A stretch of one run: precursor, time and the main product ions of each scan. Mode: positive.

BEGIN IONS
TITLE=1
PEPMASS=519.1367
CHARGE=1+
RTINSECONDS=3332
126.099 5
147.065 17
149.045 54
167.054 6
221.084 11
223.064 8
239.095 6
281.051 100
299.061 65
326.966 19
341.016 10
344.977 23
359.029 8
415.038 21
END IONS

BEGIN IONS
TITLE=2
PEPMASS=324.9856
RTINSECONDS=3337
324.326 1
324.359 2
324.986 100
325.048 1
END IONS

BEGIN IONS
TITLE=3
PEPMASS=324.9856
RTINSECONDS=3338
97.107 6
109.995 5
121.078 6
125.036 9
149.113 6
217.182 5
219.183 5
237.189 6
264.960 7
266.837 29
269.247 8
278.267 13
307.309 100
316.006 5
END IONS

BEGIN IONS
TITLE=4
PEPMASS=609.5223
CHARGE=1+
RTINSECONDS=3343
203.239 5
213.057 6
269.242 6
277.243 7
279.239 100
285.236 7
287.280 5
305.267 24
311.290 7
355.107 11
517.557 11
535.577 8
573.639 6
591.581 41
END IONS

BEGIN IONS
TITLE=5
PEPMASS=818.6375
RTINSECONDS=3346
183.988 100
508.572 2
552.518 5
619.579 3
631.740 4
633.655 29
677.678 17
720.551 2
758.710 5
759.628 25
760.709 86
801.181 2
END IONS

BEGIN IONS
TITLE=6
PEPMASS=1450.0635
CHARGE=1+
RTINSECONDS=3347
364.247 31
365.254 9
387.256 11
390.181 11
559.590 7
609.560 10
700.499 32
701.525 26
750.531 100
751.544 72
760.621 7
923.866 10
972.810 10
973.797 21
END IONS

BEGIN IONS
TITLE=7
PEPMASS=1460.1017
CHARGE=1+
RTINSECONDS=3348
308.155 11
692.625 8
718.742 25
732.891 12
744.832 8
757.714 3
760.747 9
772.793 2
815.783 2
875.882 2
884.776 100
885.817 97
1403.060 2
END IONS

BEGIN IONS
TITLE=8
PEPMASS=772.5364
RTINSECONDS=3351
120.966 4
164.008 12
184.073 100
185.077 12
186.077 3
463.221 2
489.237 3
609.523 3
631.505 13
729.482 27
END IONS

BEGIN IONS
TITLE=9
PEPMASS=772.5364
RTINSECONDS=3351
184.014 41
185.021 6
386.261 4
412.295 4
507.298 3
631.585 17
649.599 8
729.567 100
END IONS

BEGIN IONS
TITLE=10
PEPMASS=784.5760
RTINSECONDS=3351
146.982 70
147.985 5
148.986 3
184.073 100
577.518 5
578.522 25
579.525 14
599.500 11
600.503 61
601.506 36
723.491 3
724.496 43
725.499 30
784.574 23
END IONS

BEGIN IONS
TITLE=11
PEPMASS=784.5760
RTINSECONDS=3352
184.025 8
599.648 3
600.638 15
601.612 6
723.888 14
724.646 100
725.537 42
END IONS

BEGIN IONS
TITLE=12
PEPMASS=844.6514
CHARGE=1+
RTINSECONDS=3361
183.944 9
562.433 2
658.793 2
659.683 23
661.565 3
703.712 4
784.696 6
785.609 70
786.626 100
END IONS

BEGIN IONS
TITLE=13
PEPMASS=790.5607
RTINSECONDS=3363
183.987 17
184.986 6
185.995 5
605.621 100
731.572 13
END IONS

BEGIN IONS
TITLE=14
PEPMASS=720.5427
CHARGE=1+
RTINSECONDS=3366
124.999 2
184.073 100
185.077 14
186.078 6
577.519 2
578.522 4
579.526 22
END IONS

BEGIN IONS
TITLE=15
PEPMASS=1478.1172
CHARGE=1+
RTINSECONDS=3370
693.712 32
718.721 59
719.786 100
720.791 60
732.773 28
734.788 20
746.775 24
748.670 30
760.772 42
761.780 68
762.646 99
775.796 16
787.800 32
944.782 21
END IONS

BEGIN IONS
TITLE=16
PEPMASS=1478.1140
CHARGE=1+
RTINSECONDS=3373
692.787 19
717.641 5
718.784 100
732.694 14
744.670 11
760.625 83
761.974 8
774.735 13
786.685 21
787.392 5
800.837 10
901.779 7
943.702 10
1419.148 5
END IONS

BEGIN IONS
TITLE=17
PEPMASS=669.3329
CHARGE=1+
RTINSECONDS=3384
277.255 11
295.291 76
340.033 26
650.352 5
652.208 100
END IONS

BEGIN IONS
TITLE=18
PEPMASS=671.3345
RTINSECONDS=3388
165.128 2
167.061 2
277.289 5
295.250 41
296.293 19
297.348 19
340.057 9
340.974 6
342.052 14
652.115 3
653.016 5
654.279 100
END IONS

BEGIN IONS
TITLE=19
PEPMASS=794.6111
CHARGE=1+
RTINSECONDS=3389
184.044 31
651.631 3
652.763 15
653.673 100
END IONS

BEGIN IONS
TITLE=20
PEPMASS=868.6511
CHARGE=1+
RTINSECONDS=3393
580.183 3
586.446 2
669.717 4
681.694 2
683.670 43
685.626 9
771.129 3
808.593 5
809.609 18
810.655 100
811.513 3
821.592 4
850.851 5
END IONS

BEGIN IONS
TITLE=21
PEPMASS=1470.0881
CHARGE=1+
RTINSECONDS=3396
577.618 10
579.785 8
603.681 100
702.114 16
707.548 12
726.720 66
735.922 11
744.187 52
744.811 80
749.923 24
761.687 10
905.575 9
1185.967 8
1385.070 3
END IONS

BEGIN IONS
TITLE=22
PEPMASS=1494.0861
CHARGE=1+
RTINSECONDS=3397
732.645 29
733.717 39
734.642 100
746.641 6
747.709 6
748.744 22
760.626 99
761.635 26
762.659 11
774.685 16
917.755 5
943.697 10
944.781 5
1435.160 13
END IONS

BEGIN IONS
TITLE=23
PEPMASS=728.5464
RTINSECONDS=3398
95.085 3
109.101 2
266.283 4
267.287 5
338.277 3
363.289 53
364.292 100
365.294 75
366.266 9
587.543 2
END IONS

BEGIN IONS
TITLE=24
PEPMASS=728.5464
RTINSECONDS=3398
363.400 16
364.362 86
365.323 100
366.300 43
390.341 2
391.345 3
587.660 7
709.736 3
710.650 26
END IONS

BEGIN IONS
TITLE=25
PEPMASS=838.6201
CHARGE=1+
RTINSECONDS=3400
184.001 100
184.996 24
186.068 7
653.660 23
END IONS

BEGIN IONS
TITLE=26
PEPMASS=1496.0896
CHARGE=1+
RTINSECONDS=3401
604.801 6
730.834 5
733.661 8
734.698 51
735.827 53
736.734 20
748.932 11
749.784 5
750.839 4
761.541 100
762.733 30
774.730 12
775.794 17
1437.319 12
END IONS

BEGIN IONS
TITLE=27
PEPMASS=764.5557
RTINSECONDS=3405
184.026 14
185.013 5
186.002 4
280.282 3
364.335 2
378.299 100
379.270 2
387.304 45
404.348 3
623.618 31
746.659 18
END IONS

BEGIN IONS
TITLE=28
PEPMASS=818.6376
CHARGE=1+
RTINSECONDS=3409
183.968 49
552.378 2
619.607 4
632.708 3
633.657 60
635.595 3
647.614 3
677.583 100
720.618 3
758.617 7
759.573 85
760.662 18
775.726 3
800.643 3
END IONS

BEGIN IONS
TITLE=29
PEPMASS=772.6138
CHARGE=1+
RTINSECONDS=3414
184.001 100
185.001 19
185.989 5
629.732 3
631.634 13
649.604 4
712.613 3
713.628 2
729.592 36
END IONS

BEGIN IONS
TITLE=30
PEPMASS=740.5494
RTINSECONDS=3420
361.271 14
362.291 26
363.274 19
378.293 70
379.293 100
380.295 55
585.607 2
599.572 20
681.539 58
697.523 5
721.800 3
722.615 29
END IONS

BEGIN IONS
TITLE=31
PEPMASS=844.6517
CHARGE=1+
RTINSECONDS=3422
184.032 4
633.780 3
645.645 3
659.664 100
703.671 14
784.598 3
785.710 21
786.712 62
826.795 5
END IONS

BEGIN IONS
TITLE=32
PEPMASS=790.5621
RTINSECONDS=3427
184.024 11
185.027 4
186.047 3
605.642 100
649.638 25
731.629 5
747.583 24
END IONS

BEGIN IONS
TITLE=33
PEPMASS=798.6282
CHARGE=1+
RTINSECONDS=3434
183.972 100
184.957 18
185.969 4
613.627 2
614.597 14
615.641 6
657.709 6
737.688 9
738.604 89
739.592 47
755.571 12
END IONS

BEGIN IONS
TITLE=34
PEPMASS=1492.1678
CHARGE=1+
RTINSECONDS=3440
718.613 88
719.612 55
732.637 14
733.667 10
744.638 4
748.676 4
774.656 100
775.633 68
788.652 13
789.673 13
901.718 5
957.701 9
958.817 7
1434.171 8
END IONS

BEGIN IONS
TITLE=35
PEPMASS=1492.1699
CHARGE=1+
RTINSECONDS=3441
718.642 82
719.301 2
732.644 13
744.668 6
745.714 2
746.680 3
748.651 5
774.672 100
788.663 15
901.652 4
957.708 9
1433.228 6
END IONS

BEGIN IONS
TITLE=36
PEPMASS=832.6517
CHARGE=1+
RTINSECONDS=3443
125.000 2
146.982 19
184.073 100
341.303 3
627.532 5
649.516 33
773.511 4
END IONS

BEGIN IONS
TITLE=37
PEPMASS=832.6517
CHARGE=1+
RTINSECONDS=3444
183.971 10
355.185 4
633.656 9
647.753 2
649.603 12
670.800 5
773.527 100
774.633 15
789.576 2
END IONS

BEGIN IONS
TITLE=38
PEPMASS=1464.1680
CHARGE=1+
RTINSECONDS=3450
718.630 20
719.649 26
720.635 100
733.590 4
734.632 11
744.646 83
745.654 30
746.646 13
758.667 15
759.658 4
903.674 5
927.697 9
928.720 3
1405.120 7
END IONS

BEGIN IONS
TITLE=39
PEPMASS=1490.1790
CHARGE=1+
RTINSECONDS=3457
720.662 9
744.675 95
745.663 100
746.672 67
758.663 14
759.667 14
760.663 7
770.643 6
927.706 6
928.721 8
929.799 5
1430.100 3
1431.208 5
END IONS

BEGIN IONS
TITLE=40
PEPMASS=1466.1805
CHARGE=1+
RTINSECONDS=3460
719.824 8
720.657 100
721.652 61
722.660 22
734.691 14
735.706 7
744.640 30
745.651 41
746.660 80
747.651 7
759.711 7
760.661 10
929.802 9
1407.152 10
END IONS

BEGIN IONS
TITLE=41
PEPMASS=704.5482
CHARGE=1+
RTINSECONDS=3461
183.998 5
339.294 16
340.298 24
341.270 17
364.286 70
365.270 100
366.250 53
390.299 7
391.289 11
392.281 7
563.655 3
685.611 11
686.596 38
END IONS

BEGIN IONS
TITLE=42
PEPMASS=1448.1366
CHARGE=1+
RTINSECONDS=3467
603.573 6
604.713 7
605.614 3
703.561 2
744.709 12
745.715 22
746.652 100
END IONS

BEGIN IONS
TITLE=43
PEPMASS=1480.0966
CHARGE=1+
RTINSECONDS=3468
718.844 6
719.814 6
720.699 100
732.753 6
733.856 6
734.801 30
746.734 28
748.731 12
760.067 10
760.733 82
761.809 7
774.825 19
943.755 10
1421.176 10
END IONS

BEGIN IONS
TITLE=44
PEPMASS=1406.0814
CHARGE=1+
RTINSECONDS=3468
339.338 14
340.379 10
364.275 36
365.339 21
366.341 5
561.653 12
562.574 15
563.759 8
702.572 67
703.618 100
704.637 54
924.695 6
925.862 34
926.930 18
END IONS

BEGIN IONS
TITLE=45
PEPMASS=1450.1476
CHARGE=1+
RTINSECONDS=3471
364.381 3
385.423 2
606.009 3
703.604 4
718.558 2
744.891 2
745.700 4
746.625 63
747.646 100
748.691 66
970.869 2
END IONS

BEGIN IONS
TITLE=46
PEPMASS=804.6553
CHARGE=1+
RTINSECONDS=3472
183.973 3
385.282 3
386.285 7
387.302 5
418.386 18
419.366 32
420.326 16
605.614 100
619.642 9
635.712 4
663.757 3
745.474 4
746.683 19
786.649 7
END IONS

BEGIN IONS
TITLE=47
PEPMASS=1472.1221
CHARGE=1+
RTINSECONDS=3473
629.767 100
721.204 15
723.849 26
724.795 14
726.863 17
736.962 17
747.972 18
749.787 14
768.812 16
770.697 68
908.028 16
1128.960 15
1143.111 22
1188.902 14
END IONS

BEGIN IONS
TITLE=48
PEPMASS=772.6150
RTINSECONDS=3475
184.018 100
185.003 14
186.017 2
505.462 4
630.672 2
631.662 11
712.643 8
END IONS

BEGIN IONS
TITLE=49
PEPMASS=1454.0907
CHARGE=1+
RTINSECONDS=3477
364.260 38
365.298 11
389.336 16
390.399 11
392.328 17
611.715 10
702.581 31
703.636 29
720.673 17
734.784 14
752.685 100
753.674 98
974.888 14
975.928 23
END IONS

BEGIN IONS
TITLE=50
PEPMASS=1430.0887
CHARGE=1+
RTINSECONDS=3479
339.225 18
364.252 18
390.253 33
462.307 3
561.532 9
587.538 15
684.629 3
701.727 4
702.584 58
710.697 5
728.530 100
950.798 39
END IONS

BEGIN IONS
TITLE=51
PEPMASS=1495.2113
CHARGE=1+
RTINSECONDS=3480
746.723 52
747.699 100
748.688 91
749.671 27
760.697 9
761.698 17
762.706 12
763.674 5
929.794 4
930.767 9
931.807 8
932.736 3
1435.149 4
1436.141 5
END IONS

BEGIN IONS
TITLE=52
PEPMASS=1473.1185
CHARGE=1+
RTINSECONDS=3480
603.244 16
631.848 12
704.631 11
721.585 15
744.618 16
746.689 73
770.693 20
771.691 10
772.696 100
825.710 14
913.711 16
954.112 12
995.252 30
1135.807 23
END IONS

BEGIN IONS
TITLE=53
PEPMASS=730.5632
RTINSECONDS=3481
184.073 63
292.300 4
293.303 4
294.306 2
339.289 65
340.292 100
341.295 65
390.276 12
391.279 15
392.281 9
712.557 3
730.573 3
END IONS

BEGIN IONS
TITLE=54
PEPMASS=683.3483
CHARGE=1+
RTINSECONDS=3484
266.262 5
291.281 13
309.264 81
339.966 22
441.277 6
442.243 5
537.564 58
559.563 30
562.511 20
563.620 18
584.558 18
585.544 14
664.380 6
666.167 100
END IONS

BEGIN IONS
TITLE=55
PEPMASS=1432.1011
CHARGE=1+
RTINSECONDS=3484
339.303 23
364.290 28
390.286 45
391.256 26
563.581 29
702.658 44
703.643 55
704.641 47
728.621 92
729.669 100
730.758 50
950.946 21
951.886 37
952.919 46
END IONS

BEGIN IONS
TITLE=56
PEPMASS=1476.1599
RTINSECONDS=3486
577.496 21
716.821 10
730.649 21
732.780 77
744.702 100
746.726 39
756.608 26
758.651 14
772.723 16
786.512 14
815.842 10
817.912 18
995.645 11
1400.361 11
END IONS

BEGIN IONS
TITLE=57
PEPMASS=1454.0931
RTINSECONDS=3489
339.256 4
361.248 8
364.227 11
392.265 30
561.554 5
611.550 10
702.512 37
726.625 3
734.604 6
750.613 4
751.686 11
752.570 100
952.790 17
974.723 17
END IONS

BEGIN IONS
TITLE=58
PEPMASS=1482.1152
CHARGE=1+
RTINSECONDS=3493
720.658 30
721.663 41
722.607 22
734.893 30
735.740 27
736.627 21
746.717 60
747.713 100
748.706 56
749.708 17
754.829 17
760.856 35
761.812 28
762.768 34
END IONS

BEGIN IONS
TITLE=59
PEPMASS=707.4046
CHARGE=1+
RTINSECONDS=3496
184.007 21
322.019 36
333.367 28
351.361 100
441.375 5
564.777 6
565.614 8
566.624 20
583.579 7
587.605 6
609.723 9
688.553 4
689.821 17
690.458 49
END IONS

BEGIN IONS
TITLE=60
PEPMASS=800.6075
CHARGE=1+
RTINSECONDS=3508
184.023 37
185.015 3
414.338 7
489.406 3
507.269 4
659.675 15
677.644 9
757.575 100
758.204 3
END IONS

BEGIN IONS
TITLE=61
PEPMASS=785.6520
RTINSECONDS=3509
184.046 73
185.011 2
601.657 5
602.606 14
630.706 3
644.724 8
661.747 3
725.595 35
726.617 100
727.559 6
767.668 11
END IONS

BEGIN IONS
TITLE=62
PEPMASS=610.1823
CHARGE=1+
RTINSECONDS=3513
147.066 5
149.045 13
221.084 32
239.095 8
266.999 12
281.051 20
285.009 20
299.062 13
326.966 3
344.977 3
355.070 100
400.984 16
415.037 10
418.995 5
END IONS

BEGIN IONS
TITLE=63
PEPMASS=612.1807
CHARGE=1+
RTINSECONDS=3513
149.045 22
221.084 39
222.084 11
223.081 15
281.051 21
283.048 15
285.009 20
287.006 16
299.061 13
355.070 65
356.070 44
357.067 100
402.981 20
417.035 12
END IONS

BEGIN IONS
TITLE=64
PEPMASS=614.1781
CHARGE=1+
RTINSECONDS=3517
149.044 17
221.084 23
222.085 13
223.080 26
283.048 23
287.006 21
301.058 15
355.070 20
356.070 24
357.067 100
358.067 48
359.065 64
402.982 13
404.979 15
END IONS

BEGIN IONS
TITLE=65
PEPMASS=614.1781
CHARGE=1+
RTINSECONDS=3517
221.055 3
223.083 4
269.196 5
283.037 5
355.076 19
356.095 26
357.063 100
358.070 50
359.065 70
373.051 7
374.103 3
375.191 3
581.132 13
597.132 8
END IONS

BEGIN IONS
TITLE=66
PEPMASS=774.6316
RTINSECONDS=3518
184.011 100
185.001 19
185.995 5
414.399 2
633.706 6
651.679 3
731.586 35
END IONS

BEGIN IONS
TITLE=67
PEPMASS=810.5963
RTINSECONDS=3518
146.982 72
184.073 46
467.253 3
605.551 39
627.532 100
751.524 71
810.598 49
END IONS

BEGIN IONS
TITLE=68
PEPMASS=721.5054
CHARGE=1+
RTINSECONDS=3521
184.045 100
185.032 24
186.071 3
579.624 2
580.597 12
581.631 24
663.613 5
END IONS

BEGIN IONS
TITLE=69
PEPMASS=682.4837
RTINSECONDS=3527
283.343 15
342.418 9
409.733 6
537.692 16
544.613 14
559.700 12
596.539 9
626.742 8
640.043 11
647.617 8
648.652 6
664.751 27
665.582 100
673.598 9
END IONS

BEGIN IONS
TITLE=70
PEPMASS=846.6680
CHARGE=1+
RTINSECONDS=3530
184.074 8
661.647 27
663.797 3
705.667 100
723.443 2
786.766 4
787.690 26
788.752 60
END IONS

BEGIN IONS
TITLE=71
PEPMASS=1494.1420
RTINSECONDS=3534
605.559 47
606.653 100
607.689 36
706.704 7
732.461 5
746.595 38
747.583 84
748.657 39
760.620 5
761.713 6
762.585 13
772.704 6
773.754 6
788.726 8
END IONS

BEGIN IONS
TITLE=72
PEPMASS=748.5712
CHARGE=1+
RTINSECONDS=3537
184.028 15
184.973 3
605.623 9
606.682 14
607.631 100
END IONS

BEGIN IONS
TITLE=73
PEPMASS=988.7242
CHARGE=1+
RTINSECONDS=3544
352.246 13
356.375 9
605.757 15
646.600 11
659.609 15
826.819 21
872.943 15
882.958 10
912.955 12
929.200 11
930.871 15
953.204 19
956.876 9
970.906 100
END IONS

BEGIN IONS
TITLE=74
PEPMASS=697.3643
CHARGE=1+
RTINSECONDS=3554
305.280 19
323.296 100
340.021 32
678.846 7
680.286 86
END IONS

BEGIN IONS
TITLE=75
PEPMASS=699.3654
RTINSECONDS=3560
180.165 3
323.317 100
324.388 39
340.065 19
341.084 15
342.037 27
679.791 5
680.724 3
681.710 29
682.493 100
END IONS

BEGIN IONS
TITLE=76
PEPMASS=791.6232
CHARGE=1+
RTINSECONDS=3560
125.000 3
184.073 100
185.077 30
186.077 19
END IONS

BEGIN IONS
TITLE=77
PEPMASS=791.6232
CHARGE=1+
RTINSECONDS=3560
184.017 100
185.006 31
186.015 16
END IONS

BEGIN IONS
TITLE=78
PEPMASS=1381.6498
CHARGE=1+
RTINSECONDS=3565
711.705 54
732.685 35
772.756 30
778.892 51
814.882 27
815.900 100
838.878 22
852.704 14
1016.977 74
1177.967 37
END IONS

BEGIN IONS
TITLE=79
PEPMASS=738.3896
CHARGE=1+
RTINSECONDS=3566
163.933 3
294.288 4
295.286 4
378.292 6
400.281 5
459.308 2
575.571 3
597.584 4
615.679 5
695.536 100
720.646 3
END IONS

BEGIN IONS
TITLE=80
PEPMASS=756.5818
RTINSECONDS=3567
363.335 18
364.330 36
365.317 30
366.303 5
391.388 5
392.383 71
393.344 100
394.316 51
615.649 20
696.700 2
697.621 32
737.732 6
738.664 29
END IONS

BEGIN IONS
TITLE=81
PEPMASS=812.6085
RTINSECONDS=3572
183.991 6
627.623 3
628.601 14
629.588 5
751.964 16
752.630 100
753.486 30
END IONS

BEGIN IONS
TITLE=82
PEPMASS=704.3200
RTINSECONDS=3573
183.975 90
185.033 6
339.309 5
340.317 21
341.291 18
364.286 92
365.308 81
366.392 52
378.378 9
391.443 6
392.455 14
563.661 100
685.646 24
686.680 51
END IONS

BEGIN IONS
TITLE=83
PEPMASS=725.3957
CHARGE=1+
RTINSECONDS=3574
361.333 24
362.372 23
364.301 100
365.299 68
578.785 14
600.593 40
601.656 81
605.698 10
627.672 77
666.627 34
681.623 72
682.601 48
706.663 10
707.686 34
END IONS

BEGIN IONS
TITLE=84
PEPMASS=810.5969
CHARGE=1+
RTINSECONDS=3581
146.982 100
184.073 39
265.252 3
467.253 6
605.550 53
627.531 74
751.524 19
810.600 7
END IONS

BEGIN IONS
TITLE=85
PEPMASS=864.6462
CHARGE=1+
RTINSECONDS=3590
183.996 100
526.352 2
578.595 2
653.651 3
679.627 30
681.675 3
766.666 2
777.003 2
777.723 3
782.660 39
805.733 8
821.637 2
846.643 4
847.719 3
END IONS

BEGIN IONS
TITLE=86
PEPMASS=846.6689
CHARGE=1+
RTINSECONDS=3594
183.972 3
660.855 5
661.667 100
705.661 10
786.595 2
787.589 13
788.723 10
803.628 7
828.720 2
END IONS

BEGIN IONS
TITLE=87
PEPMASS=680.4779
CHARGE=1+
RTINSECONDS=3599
279.291 18
311.349 18
370.344 16
423.370 14
424.422 19
557.504 22
561.610 14
583.618 21
622.616 16
624.469 54
645.202 12
661.923 13
662.618 100
663.619 66
END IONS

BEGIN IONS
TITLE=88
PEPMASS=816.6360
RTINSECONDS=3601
184.030 100
185.033 27
186.006 10
631.723 17
693.646 3
757.622 11
773.714 5
END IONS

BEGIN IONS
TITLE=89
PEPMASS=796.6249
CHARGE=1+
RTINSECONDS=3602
184.005 50
655.008 6
655.655 100
736.598 21
737.621 17
752.676 2
END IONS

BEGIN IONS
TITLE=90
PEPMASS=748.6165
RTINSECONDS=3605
183.947 100
184.941 20
185.971 8
364.202 14
385.302 4
563.607 3
605.570 9
606.605 11
607.567 86
730.698 3
END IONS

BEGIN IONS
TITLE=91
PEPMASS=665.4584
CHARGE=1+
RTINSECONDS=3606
496.266 2
497.271 3
551.326 3
552.332 30
553.335 60
608.394 23
609.397 100
665.451 48
END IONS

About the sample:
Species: Homo sapiens
Instrument: LTQ Orbitrap Velos
Sample: method: lipidomics, positive mode; treatment: icMERS-CoV infection; time: 0 hours; material: Calu-3 2B4 cells
Study: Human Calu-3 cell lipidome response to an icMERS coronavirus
